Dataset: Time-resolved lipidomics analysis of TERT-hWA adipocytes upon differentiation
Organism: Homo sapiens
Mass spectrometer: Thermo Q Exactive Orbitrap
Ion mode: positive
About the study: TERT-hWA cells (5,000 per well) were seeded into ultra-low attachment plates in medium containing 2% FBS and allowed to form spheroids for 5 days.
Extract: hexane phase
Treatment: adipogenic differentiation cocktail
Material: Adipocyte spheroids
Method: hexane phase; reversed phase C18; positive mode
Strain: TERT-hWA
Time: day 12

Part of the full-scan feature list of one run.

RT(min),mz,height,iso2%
0.33,287.8613,1.2e4,-
0.37,350.8223,1.3e4,-
0.46,375.8448,9.5e3,-
0.46,326.2689,9.3e3,-
0.51,543.8433,9.8e3,-
0.51,659.5140,9.8e3,-
0.51,275.2004,9.5e3,-
0.51,391.8297,8.8e3,-
0.55,293.2104,8.9e3,-
0.55,312.9433,8.5e3,-
0.60,515.8926,1.1e4,-
0.60,610.1851,9.7e3,-
0.64,287.2004,9.8e3,-
0.64,538.1642,9.5e3,-
0.78,253.1282,4.1e5,-
0.78,252.1612,3.4e5,-
0.78,310.1552,2.8e5,-
0.78,474.2913,2.1e5,-
0.78,420.8855,1.9e5,-
0.78,488.8732,1.7e5,-
0.78,410.8569,1.2e5,-
0.78,566.8891,9.9e4,-
0.78,457.2778,9.8e4,-
0.78,342.8689,7.8e4,-
0.78,251.1646,6.7e4,-
0.78,413.2673,4.0e4,-
0.82,400.2544,3.6e5,-
0.82,283.1518,3.6e5,-
0.82,266.1599,3.1e5,-
0.82,270.9779,2.9e5,-
0.82,416.2857,2.6e5,-
0.82,298.2036,2.6e5,-
0.82,282.2083,2.5e5,-
0.82,310.2042,2.3e5,-
0.82,399.2508,2.0e5,-
0.82,356.2094,1.9e5,-
0.82,460.3114,1.6e5,-
0.82,257.2226,1.4e5,-
0.82,383.2045,1.3e5,-
0.82,259.1519,1.2e5,-
0.82,358.2246,1.2e5,-
0.82,257.1363,1.0e5,-
0.82,336.2382,6.2e4,-
0.87,255.1574,3.9e5,-
0.87,309.2272,3.7e5,-
0.87,296.2242,3.5e5,-
0.87,290.2329,3.2e5,-
0.87,280.2122,3.0e5,-
0.87,326.1802,2.8e5,-
0.87,296.2071,2.7e5,-
0.87,260.1859,2.4e5,-
0.87,370.2438,2.4e5,-
0.87,278.2329,2.3e5,-
0.87,310.2227,2.1e5,-
0.87,280.2276,2.1e5,-
0.87,326.2532,2.1e5,-
0.87,356.1916,2.0e5,-
0.87,253.2277,2.0e5,-
0.87,288.2172,1.6e5,-
0.87,295.2120,1.6e5,-
0.87,264.2325,1.6e5,-
0.87,348.1421,1.6e5,-
0.87,320.2434,1.2e5,-
0.87,386.2748,1.2e5,-
0.87,272.2222,9.9e4,-
0.87,282.2280,9.7e4,-
0.87,318.2277,8.8e4,-
0.87,278.1965,8.4e4,-
0.87,260.1495,8.4e4,-
0.87,276.2173,8.3e4,-
0.87,258.2067,7.8e4,-
0.87,354.2488,7.4e4,-
0.87,295.1531,7.1e4,-
0.87,324.2380,7.0e4,-
0.87,294.1914,6.6e4,-
0.87,280.1754,5.1e4,-
0.87,284.1496,5.0e4,-
0.87,422.8825,4.1e4,-
0.91,442.3381,3.8e5,-
0.91,369.2598,3.4e5,-
0.91,288.9222,3.2e5,-
0.91,300.1421,3.0e5,-
0.91,299.1104,2.7e5,-
0.91,278.1601,2.7e5,-
0.91,330.1913,2.3e5,-
0.91,302.1595,2.2e5,-
0.91,293.1962,1.6e5,-
0.91,294.1549,1.6e5,-
0.91,350.2540,1.1e5,-
0.91,346.1846,1.1e5,-
0.91,327.1784,1.0e5,-
0.91,300.2781,1.0e5,-
0.91,280.2486,9.5e4,-
0.91,338.2538,7.5e4,-
0.91,338.2173,3.6e4,-
0.96,308.1706,3.6e5,-
0.96,400.3061,2.8e5,-
0.96,322.2589,2.7e5,-
0.96,500.3800,2.1e5,-
0.96,330.1527,1.5e5,-
0.96,302.1965,1.1e5,-
0.96,294.2279,9.9e4,-
0.96,320.2069,9.0e4,-
0.96,290.1965,9.0e4,-
0.96,292.1756,8.1e4,-
0.96,372.2747,7.4e4,-
0.96,274.1649,5.3e4,-
0.96,306.1914,4.7e4,-
0.96,374.2178,4.3e4,-
1.00,375.3372,4.0e5,-
1.00,331.0023,3.0e5,-
1.00,294.2641,2.9e5,-
1.00,348.3263,2.4e5,-
1.00,300.2535,2.2e5,-
1.00,290.2692,2.0e5,-
1.00,432.2386,1.9e5,-
1.00,274.2742,1.7e5,-
1.00,558.4220,1.6e5,-
1.00,384.3110,1.5e5,-
1.00,376.0602,1.5e5,-
1.00,299.1830,1.4e5,-
1.00,290.2844,1.4e5,-
1.00,304.1761,1.3e5,-
1.00,256.1907,1.3e5,-
1.00,343.2955,1.3e5,-
1.00,311.1854,1.2e5,-
1.00,340.2118,1.1e5,-
1.00,332.2797,1.1e5,-
1.00,332.2433,1.1e5,-
1.00,288.2535,1.0e5,-
1.00,302.2328,9.9e4,-
1.00,272.1857,9.8e4,-
1.00,304.2121,8.6e4,-
1.00,298.2378,8.5e4,-
1.00,286.2016,8.2e4,-
1.00,344.2434,8.0e4,-
1.00,284.2223,7.9e4,-
1.00,270.2066,7.9e4,-
1.00,272.2586,7.8e4,-
1.00,297.1690,7.5e4,-
1.00,330.2639,7.3e4,-
1.00,253.1432,6.6e4,-
1.00,360.2382,6.5e4,-
1.00,376.2335,6.4e4,-
1.00,338.2324,6.3e4,-
1.00,346.2590,6.0e4,-
1.00,350.2178,5.0e4,-
1.00,313.1634,4.0e4,-
1.00,342.2641,3.9e4,-
1.00,321.2043,3.1e4,-
1.00,268.1544,2.9e4,-
1.00,326.2690,2.8e4,-
1.05,266.2328,2.8e5,-
1.05,346.2226,1.0e5,-
1.05,308.7626,6.8e4,-
1.05,332.2067,6.6e4,-
1.05,255.1956,5.2e4,-
1.05,356.3888,4.6e4,-
1.05,483.4091,4.5e4,-
1.05,256.2637,4.3e4,-
1.05,266.1388,4.2e4,-
1.05,332.3313,3.8e4,-
1.05,402.7642,2.8e4,-
1.09,301.1647,1.4e5,-
1.09,382.6938,7.1e4,-
1.09,326.7322,5.9e4,-
1.09,310.7596,4.7e4,-
1.09,252.8010,3.5e4,-
1.09,554.1767,3.1e4,-
1.09,333.3000,3.0e4,-
1.09,368.7183,2.9e4,-
1.09,307.8030,2.7e4,-
1.09,399.2299,2.4e4,-
1.09,457.2782,2.4e4,-
1.14,324.7351,8.2e4,-
1.14,256.8210,7.5e4,-
1.14,384.6910,5.6e4,-
1.14,380.6970,4.1e4,-
1.14,440.6530,4.1e4,-
1.14,306.7657,4.0e4,-
1.14,442.6500,3.9e4,-
1.14,264.7795,3.8e4,-
1.14,289.8337,2.9e4,-
1.14,482.6392,2.6e4,-
1.14,426.7807,2.6e4,-
1.14,386.6881,2.5e4,-
1.14,422.6831,2.2e4,-
1.14,286.9582,1.8e4,-
1.18,376.2696,1.2e5,-
1.18,274.2014,1.1e5,-
1.18,338.7966,6.7e4,-
1.18,322.7381,5.3e4,-
1.18,326.2328,4.5e4,-
1.18,254.2117,2.9e4,-
1.18,305.8060,2.2e4,-
1.18,364.7244,2.2e4,-
1.18,268.7734,2.1e4,-
1.18,558.5674,2.1e4,-
1.18,500.6089,2.0e4,-
1.18,450.6940,1.9e4,-
